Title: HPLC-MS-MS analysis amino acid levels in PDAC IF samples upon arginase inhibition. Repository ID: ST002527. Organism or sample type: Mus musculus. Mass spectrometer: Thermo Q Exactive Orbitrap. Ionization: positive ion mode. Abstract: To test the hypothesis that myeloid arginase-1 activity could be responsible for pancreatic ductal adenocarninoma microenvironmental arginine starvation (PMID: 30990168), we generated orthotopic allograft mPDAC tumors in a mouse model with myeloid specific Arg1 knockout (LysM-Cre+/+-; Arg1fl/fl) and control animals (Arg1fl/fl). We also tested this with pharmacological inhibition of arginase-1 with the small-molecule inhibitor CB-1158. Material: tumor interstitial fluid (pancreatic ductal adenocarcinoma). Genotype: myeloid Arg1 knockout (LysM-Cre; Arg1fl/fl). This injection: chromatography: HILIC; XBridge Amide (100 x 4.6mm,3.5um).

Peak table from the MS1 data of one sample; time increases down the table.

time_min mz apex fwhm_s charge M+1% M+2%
9.91 216.984 8.4e4 9 - - -
9.91 64.977 7.9e4 49 - - -
9.91 200.975 7.9e4 13 - - -
9.91 145.957 5.5e4 17 - - -
9.93 326.956 6.3e5 55 - - -
9.93 351.023 5.5e5 42 - - -
9.93 162.951 5.2e5 56 - - -
9.93 410.938 5.1e5 51 - - -
9.93 305.949 3.7e5 47 - - -
9.93 387.951 2.9e5 35 - - -
9.93 469.954 2.6e5 28 - - -
9.93 176.066 2.4e5 58 - - -
9.93 78.031 1.9e5 45 - - -
9.93 87.749 1.9e5 42 - - -
9.93 108.250 1.2e5 45 - - -
9.93 372.981 1.2e5 22 - - -
9.93 144.984 1.1e5 13 - - -
9.93 190.002 9.7e4 48 - - -
9.93 62.486 5.7e4 15 - - -
9.96 62.982 5.8e5 7 - - -
9.96 408.959 5.6e5 52 - - -
9.96 350.918 3.6e5 54 - - -
9.96 349.996 3.0e5 34 - - -
9.96 269.153 2.3e5 21 - - -
9.96 268.970 2.3e5 13 - - -
9.96 228.983 2.1e5 39 - - -
9.96 410.956 1.9e5 52 - - -
9.96 187.029 1.5e5 17 - - -
9.96 64.034 1.5e5 37 - - -
9.96 485.985 1.4e5 23 - - -
9.96 64.010 1.4e5 37 - - -
9.96 258.069 1.3e5 25 - - -
9.96 187.065 1.1e5 10 - - -
9.96 145.998 5.5e4 10 - - -
9.98 492.941 4.5e5 44 - - -
9.98 148.023 1.7e5 49 - - -
9.98 284.951 1.4e5 13 - - -
9.98 269.044 1.2e5 10 - - -
9.98 92.110 1.1e5 152 - - -
10.00 187.086 2.7e5 15 - - -
